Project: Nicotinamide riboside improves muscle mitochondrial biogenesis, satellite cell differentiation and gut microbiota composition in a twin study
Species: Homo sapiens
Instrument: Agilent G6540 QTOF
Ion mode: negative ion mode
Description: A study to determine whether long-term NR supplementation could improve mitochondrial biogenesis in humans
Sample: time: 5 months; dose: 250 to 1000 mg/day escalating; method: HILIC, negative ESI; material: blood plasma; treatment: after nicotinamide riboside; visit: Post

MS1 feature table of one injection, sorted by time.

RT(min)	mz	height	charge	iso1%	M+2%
2.30	531.001	8.9e2	-	-	-
2.30	484.999	8.9e2	-	-	-
2.30	426.993	8.8e2	-	-	-
2.30	580.992	8.7e2	-	-	-
2.30	743.001	8.2e2	-	-	-
2.31	434.996	1.0e3	-	-	-
2.31	464.995	1.0e3	-	-	-
2.31	505.001	9.6e2	-	-	-
2.31	460.997	9.2e2	-	-	-
2.31	562.993	8.6e2	-	-	-
2.31	602.991	8.5e2	-	-	-
2.32	388.990	1.2e3	-	-	-
2.32	627.000	1.1e3	-	-	-
2.32	422.995	1.0e3	-	-	-
2.32	478.996	1.0e3	-	-	-
2.32	698.996	9.8e2	-	-	-
2.32	692.992	8.7e2	-	-	-
2.32	312.992	8.1e2	-	-	-
2.33	436.992	1.2e3	-	-	-
2.33	466.996	1.1e3	-	-	-
2.33	392.991	1.0e3	-	-	-
2.33	708.999	8.5e2	-	-	-
2.33	468.999	8.4e2	-	-	-
2.34	621.001	1.1e3	-	-	-
2.34	524.994	9.3e2	-	-	-
2.34	597.001	8.8e2	-	-	-
2.34	638.998	8.8e2	-	-	-
2.34	282.998	8.5e2	-	-	-
2.34	724.994	8.5e2	-	-	-
2.35	646.996	1.2e3	-	-	-
2.35	418.995	1.2e3	-	-	-
2.35	580.998	1.1e3	-	-	-
2.35	561.000	1.0e3	-	-	-
2.35	496.992	9.1e2	-	-	-
2.35	577.001	8.3e2	-	-	-
2.36	716.997	1.1e3	-	-	-
2.36	322.994	1.0e3	-	-	-
2.36	362.991	9.5e2	-	-	-
2.36	572.997	9.5e2	-	-	-
2.36	262.995	8.9e2	-	-	-
2.36	256.985	8.9e2	-	-	-
2.36	679.002	8.6e2	-	-	-
2.36	628.999	8.6e2	-	-	-
2.36	250.993	8.3e2	-	-	-
2.36	346.991	8.3e2	-	-	-
2.37	318.985	1.2e3	-	-	-
2.37	338.996	1.1e3	-	-	-
2.37	686.998	9.5e2	-	-	-
2.37	288.997	8.8e2	-	-	-
2.37	526.997	8.8e2	-	-	-
2.37	183.015	8.7e2	-	-	-
2.38	294.986	1.3e3	-	-	-
2.38	396.989	1.0e3	-	-	-
2.38	675.001	9.1e2	-	-	-
2.38	455.005	9.0e2	-	-	-
2.38	645.003	8.8e2	-	-	-
2.38	617.003	8.8e2	-	-	-
2.38	512.994	8.3e2	-	-	-
2.38	663.009	8.2e2	-	-	-
2.38	761.013	8.1e2	-	-	-
2.38	728.999	8.1e2	-	-	-
2.39	592.997	1.0e3	-	-	-
2.39	747.002	9.3e2	-	-	-
2.39	502.998	8.8e2	-	-	-
2.40	480.996	1.1e3	-	-	-
2.40	296.997	1.0e3	-	-	-
2.40	384.990	9.6e2	-	-	-
2.40	805.001	8.2e2	-	-	-
2.41	430.998	1.1e3	-	-	-
2.41	570.996	9.8e2	-	-	-
2.41	318.991	9.7e2	-	-	-
2.42	715.002	9.9e2	-	-	-
2.42	684.997	8.5e2	-	-	-
2.43	306.996	1.1e3	-	-	-
2.43	486.994	9.2e2	-	-	-
2.43	516.992	8.7e2	-	-	-
2.43	398.997	8.4e2	-	-	-
2.44	420.995	9.9e2	-	-	-
2.44	442.998	9.8e2	-	-	-
2.44	394.990	9.7e2	-	-	-
2.44	549.000	9.2e2	-	-	-
2.44	274.992	9.0e2	-	-	-
2.44	681.001	8.8e2	-	-	-
2.44	703.001	8.4e2	-	-	-
2.44	259.000	8.3e2	-	-	-
2.46	344.988	1.2e3	-	-	-
2.46	635.000	1.1e3	-	-	-
2.46	292.988	1.1e3	-	-	-
2.46	418.990	1.0e3	-	-	-
2.46	462.999	9.9e2	-	-	-
2.47	440.994	1.3e3	-	-	-
2.47	392.989	1.3e3	-	-	-
2.47	602.998	1.1e3	-	-	-
2.47	482.996	1.1e3	-	-	-
2.47	505.000	1.1e3	-	-	-
2.47	476.993	9.1e2	-	-	-
2.47	360.995	8.7e2	-	-	-
2.47	446.994	8.7e2	-	-	-
2.47	640.996	8.3e2	-	-	-
2.48	384.994	1.1e3	-	-	-
2.48	622.996	1.0e3	-	-	-
2.48	577.001	9.8e2	-	-	-
2.48	544.998	9.4e2	-	-	-
2.48	719.002	9.2e2	-	-	-
2.48	665.005	9.2e2	-	-	-
2.48	436.999	8.8e2	-	-	-
2.48	672.996	8.1e2	-	-	-
2.49	660.999	1.2e3	-	-	-
2.49	370.996	1.1e3	-	-	-
2.49	506.990	1.0e3	-	-	-
2.49	497.001	9.8e2	-	-	-
2.49	721.000	9.3e2	-	-	-
2.49	242.989	9.1e2	-	-	-
2.49	751.002	8.5e2	-	-	-
2.49	689.002	8.2e2	-	-	-
2.49	749.007	8.2e2	-	-	-
2.49	646.998	8.2e2	-	-	-
2.50	372.995	1.1e3	-	-	-
2.50	636.999	1.0e3	-	-	-
2.50	534.998	1.0e3	-	-	-
2.50	426.991	1.0e3	-	-	-
2.50	518.992	9.2e2	-	-	-
2.50	669.007	9.2e2	-	-	-
2.50	705.007	8.8e2	-	-	-
2.50	332.994	8.6e2	-	-	-
2.50	851.005	8.4e2	-	-	-
2.50	331.000	8.4e2	-	-	-
2.50	620.998	8.2e2	-	-	-
2.51	324.993	1.2e3	-	-	-
2.51	569.004	1.1e3	-	-	-
2.51	402.996	1.1e3	-	-	-
2.51	473.000	1.1e3	-	-	-
2.51	562.997	1.1e3	-	-	-
2.51	360.988	9.8e2	-	-	-
2.51	316.987	9.7e2	-	-	-
2.51	737.006	9.4e2	-	-	-
2.51	543.005	9.4e2	-	-	-
2.51	651.001	9.1e2	-	-	-
2.51	626.999	8.9e2	-	-	-
2.51	637.005	8.8e2	-	-	-
2.51	513.001	8.7e2	-	-	-
2.51	725.001	8.3e2	-	-	-
2.52	604.999	1.1e3	-	-	-
2.52	761.008	1.0e3	-	-	-
2.52	502.996	1.0e3	-	-	-
2.52	338.992	9.6e2	-	-	-
2.52	539.005	9.5e2	-	-	-
2.52	575.000	9.4e2	-	-	-
2.52	600.995	9.4e2	-	-	-
2.52	612.996	9.1e2	-	-	-
2.52	632.993	8.8e2	-	-	-
2.52	494.998	8.6e2	-	-	-
2.52	352.986	8.2e2	-	-	-
2.52	690.995	8.1e2	-	-	-
2.53	528.999	1.1e3	-	-	-
2.53	336.991	1.1e3	-	-	-
2.53	386.993	1.1e3	-	-	-
2.53	559.000	9.6e2	-	-	-
2.53	570.998	9.5e2	-	-	-
2.53	751.010	9.1e2	-	-	-
2.53	607.000	9.0e2	-	-	-
2.53	685.002	8.9e2	-	-	-
2.53	280.988	8.8e2	-	-	-
2.54	388.991	1.3e3	-	-	-
2.54	596.996	1.0e3	-	-	-
2.54	578.996	8.6e2	-	-	-
2.55	341.001	1.3e3	-	-	-
2.55	701.004	9.9e2	-	-	-
2.55	598.999	8.9e2	-	-	-
2.55	298.997	8.7e2	-	-	-
2.55	180.990	8.3e2	-	-	-
2.55	709.004	8.2e2	-	-	-
2.56	520.995	1.1e3	-	-	-
2.56	666.997	1.1e3	-	-	-
2.56	454.996	1.0e3	-	-	-
2.56	256.986	8.5e2	-	-	-
2.56	328.987	8.3e2	-	-	-
2.57	302.990	1.2e3	-	-	-
2.57	536.999	1.2e3	-	-	-
2.57	226.992	1.1e3	-	-	-
2.57	474.994	1.1e3	-	-	-
2.57	540.994	1.0e3	-	-	-
2.57	442.993	9.1e2	-	-	-
2.58	492.998	1.0e3	-	-	-
2.58	588.997	8.6e2	-	-	-
2.59	436.993	1.1e3	-	-	-
2.59	410.994	1.1e3	-	-	-
2.59	587.000	9.4e2	-	-	-
2.59	424.992	9.1e2	-	-	-
2.59	693.000	8.2e2	-	-	-
2.59	542.998	8.1e2	-	-	-
2.60	472.995	1.2e3	-	-	-
2.60	532.998	1.1e3	-	-	-
2.60	655.001	1.1e3	-	-	-
2.60	340.996	1.0e3	-	-	-
2.60	526.994	9.9e2	-	-	-
2.60	342.989	9.4e2	-	-	-
2.60	322.994	9.2e2	-	-	-
2.60	391.001	8.8e2	-	-	-
2.60	320.996	8.6e2	-	-	-
2.61	396.994	1.2e3	-	-	-
2.61	534.995	1.2e3	-	-	-
2.61	418.997	1.0e3	-	-	-
2.61	528.994	1.0e3	-	-	-
2.61	585.000	9.6e2	-	-	-
2.61	404.992	9.5e2	-	-	-
2.61	601.003	9.0e2	-	-	-
2.61	766.993	8.5e2	-	-	-
2.62	422.999	1.1e3	-	-	-
2.62	464.998	9.9e2	-	-	-
2.62	633.002	9.8e2	-	-	-
2.62	580.999	9.8e2	-	-	-
2.62	392.990	9.3e2	-	-	-
2.62	729.006	9.1e2	-	-	-
2.62	716.994	8.8e2	-	-	-
2.62	605.004	8.8e2	-	-	-
2.62	699.001	8.4e2	-	-	-
2.64	488.991	1.1e3	-	-	-
2.64	462.994	9.6e2	-	-	-
2.64	660.999	9.1e2	-	-	-
2.64	833.007	8.7e2	-	-	-
2.64	113.989	8.1e2	-	-	-
2.65	400.996	1.3e3	-	-	-
2.65	504.994	1.2e3	-	-	-
2.65	180.974	9.6e2	-	-	-
2.65	484.999	9.2e2	-	-	-
2.65	364.984	9.1e2	-	-	-
2.65	258.998	8.3e2	-	-	-
2.65	683.009	8.3e2	-	-	-
2.66	566.997	1.3e3	-	-	-
2.66	306.996	1.1e3	-	-	-
2.66	342.030	1.1e3	-	-	-
2.66	456.992	1.1e3	-	-	-
2.66	373.005	1.1e3	-	-	-
2.66	492.993	1.0e3	-	-	-
2.66	448.995	1.0e3	-	-	-
2.66	631.002	8.8e2	-	-	-
2.66	524.999	8.8e2	-	-	-
2.66	664.992	8.7e2	-	-	-
2.66	560.999	8.6e2	-	-	-
2.66	669.002	8.3e2	-	-	-
2.66	304.986	8.3e2	-	-	-
2.66	474.998	8.2e2	-	-	-
2.67	418.990	1.1e3	-	-	-
2.67	378.998	9.2e2	-	-	-
2.67	713.005	9.0e2	-	-	-
2.68	613.001	1.1e3	-	-	-
2.68	382.996	1.1e3	-	-	-
2.68	421.001	1.1e3	-	-	-
2.68	226.996	1.0e3	-	-	-
2.68	284.997	9.6e2	-	-	-
2.68	911.005	8.3e2	-	-	-
2.69	518.998	1.1e3	-	-	-
2.69	428.996	9.8e2	-	-	-
2.69	416.993	9.6e2	-	-	-
2.69	688.999	8.9e2	-	-	-
2.70	576.992	1.1e3	-	-	-
2.70	627.001	9.6e2	-	-	-
2.70	482.990	9.4e2	-	-	-
2.70	532.992	9.0e2	-	-	-
2.70	744.997	9.0e2	-	-	-
2.70	380.996	8.5e2	-	-	-
2.70	665.001	8.2e2	-	-	-
2.71	549.001	1.2e3	-	-	-
2.71	386.990	1.0e3	-	-	-
2.71	404.996	1.0e3	-	-	-
2.71	418.998	1.0e3	-	-	-
2.71	552.999	1.0e3	-	-	-
2.71	652.998	9.9e2	-	-	-
2.71	600.992	9.0e2	-	-	-
2.71	312.991	8.5e2	-	-	-
2.71	354.992	8.4e2	-	-	-
2.71	883.000	8.2e2	-	-	-
2.72	432.998	1.2e3	-	-	-
2.72	256.987	1.0e3	-	-	-
2.72	645.002	9.8e2	-	-	-
2.72	581.002	9.5e2	-	-	-
2.72	366.994	9.0e2	-	-	-
2.72	619.000	8.9e2	-	-	-
2.73	294.987	1.1e3	-	-	-
2.73	579.001	9.1e2	-	-	-
2.73	597.007	8.8e2	-	-	-
2.73	733.001	8.8e2	-	-	-
2.74	416.997	1.2e3	-	-	-
2.74	629.002	9.5e2	-	-	-
2.74	477.000	8.6e2	-	-	-
2.74	847.005	8.5e2	-	-	-
2.75	334.993	1.2e3	-	-	-
2.75	438.999	1.2e3	-	-	-
2.75	434.995	1.1e3	-	-	-
2.75	460.991	1.1e3	-	-	-
2.75	230.988	9.5e2	-	-	-
2.75	524.993	8.8e2	-	-	-
2.75	594.991	8.5e2	-	-	-
2.76	302.990	1.0e3	-	-	-
2.76	656.999	1.0e3	-	-	-
2.76	797.006	8.8e2	-	-	-
2.76	540.996	8.2e2	-	-	-
2.77	658.997	1.0e3	-	-	-
2.77	380.990	1.0e3	-	-	-
2.77	394.987	9.6e2	-	-	-
2.77	726.996	9.4e2	-	-	-
2.77	344.988	9.3e2	-	-	-
2.77	398.998	9.1e2	-	-	-
2.77	834.999	8.1e2	-	-	-
2.78	478.993	1.3e3	-	-	-
2.78	685.006	8.8e2	-	-	-
2.78	468.997	8.7e2	-	-	-
2.78	691.002	8.6e2	-	-	-
2.78	474.991	8.6e2	-	-	-
2.78	446.998	8.5e2	-	-	-
2.79	522.997	1.1e3	-	-	-
2.79	262.994	1.0e3	-	-	-
2.79	438.990	9.8e2	-	-	-
2.79	550.997	9.5e2	-	-	-
2.79	673.000	8.7e2	-	-	-
2.79	342.985	8.2e2	-	-	-
2.80	462.996	9.7e2	-	-	-
2.80	700.998	9.3e2	-	-	-
2.81	280.988	9.9e2	-	-	-
2.81	492.994	9.7e2	-	-	-
2.81	674.995	9.5e2	-	-	-
2.81	795.003	9.0e2	-	-	-
2.81	566.993	8.7e2	-	-	-
2.81	720.991	8.3e2	-	-	-
2.82	346.995	1.2e3	-	-	-
2.82	470.997	1.0e3	-	-	-
2.82	587.002	9.9e2	-	-	-
2.82	556.998	9.6e2	-	-	-
2.82	767.005	9.5e2	-	-	-
2.82	600.991	9.0e2	-	-	-
2.82	364.991	8.7e2	-	-	-
2.82	831.003	8.6e2	-	-	-
2.82	859.004	8.2e2	-	-	-
2.82	236.981	8.1e2	-	-	-
2.83	392.992	1.1e3	-	-	-
2.83	538.993	9.8e2	-	-	-
2.83	322.995	9.6e2	-	-	-
2.83	412.996	8.3e2	-	-	-
2.84	306.998	1.2e3	-	-	-
2.84	671.002	1.1e3	-	-	-
2.84	452.997	1.1e3	-	-	-
2.84	472.994	1.1e3	-	-	-
2.84	354.990	8.7e2	-	-	-
2.84	274.995	8.4e2	-	-	-
2.84	548.997	8.1e2	-	-	-
2.85	296.995	1.1e3	-	-	-
2.85	619.000	1.0e3	-	-	-
2.85	620.997	9.2e2	-	-	-
2.85	360.995	8.4e2	-	-	-
2.85	348.991	8.1e2	-	-	-
2.86	500.994	1.2e3	-	-	-
2.86	532.997	1.1e3	-	-	-
2.86	373.005	1.1e3	-	-	-
2.86	594.999	8.8e2	-	-	-
2.86	597.004	8.6e2	-	-	-
2.86	428.995	8.3e2	-	-	-
2.86	240.991	8.1e2	-	-	-
2.87	434.994	1.1e3	-	-	-
2.87	590.996	1.0e3	-	-	-
2.87	616.997	9.9e2	-	-	-
2.87	432.993	9.7e2	-	-	-
2.87	468.991	9.7e2	-	-	-
2.87	455.000	9.7e2	-	-	-
2.87	406.992	9.3e2	-	-	-
2.87	737.005	8.3e2	-	-	-
2.88	340.999	1.2e3	-	-	-
2.88	250.993	9.8e2	-	-	-
2.88	570.993	8.5e2	-	-	-
2.88	444.992	8.1e2	-	-	-
2.89	531.009	1.0e3	-	-	-
2.89	466.995	9.7e2	-	-	-
2.89	781.000	9.1e2	-	-	-
2.90	372.989	1.0e3	-	-	-
2.90	675.003	9.2e2	-	-	-
2.90	580.998	9.1e2	-	-	-
2.90	596.994	9.0e2	-	-	-
2.90	554.995	8.3e2	-	-	-
2.91	268.987	1.3e3	-	-	-
2.91	569.000	1.0e3	-	-	-
2.91	517.000	9.6e2	-	-	-
2.91	481.000	9.5e2	-	-	-
2.91	418.998	9.5e2	-	-	-
2.91	384.995	9.4e2	-	-	-
2.91	585.001	8.8e2	-	-	-
2.91	715.002	8.5e2	-	-	-
2.91	494.998	8.4e2	-	-	-
2.92	683.002	9.3e2	-	-	-
2.92	711.000	8.6e2	-	-	-
2.93	502.993	1.3e3	-	-	-
2.93	516.997	1.0e3	-	-	-
2.93	446.995	9.6e2	-	-	-
2.94	480.994	9.2e2	-	-	-
2.94	316.992	9.1e2	-	-	-
2.94	306.993	8.5e2	-	-	-
2.94	712.997	8.3e2	-	-	-
2.95	370.992	1.1e3	-	-	-
2.95	368.987	1.1e3	-	-	-
2.95	528.998	1.0e3	-	-	-
2.95	354.993	9.3e2	-	-	-
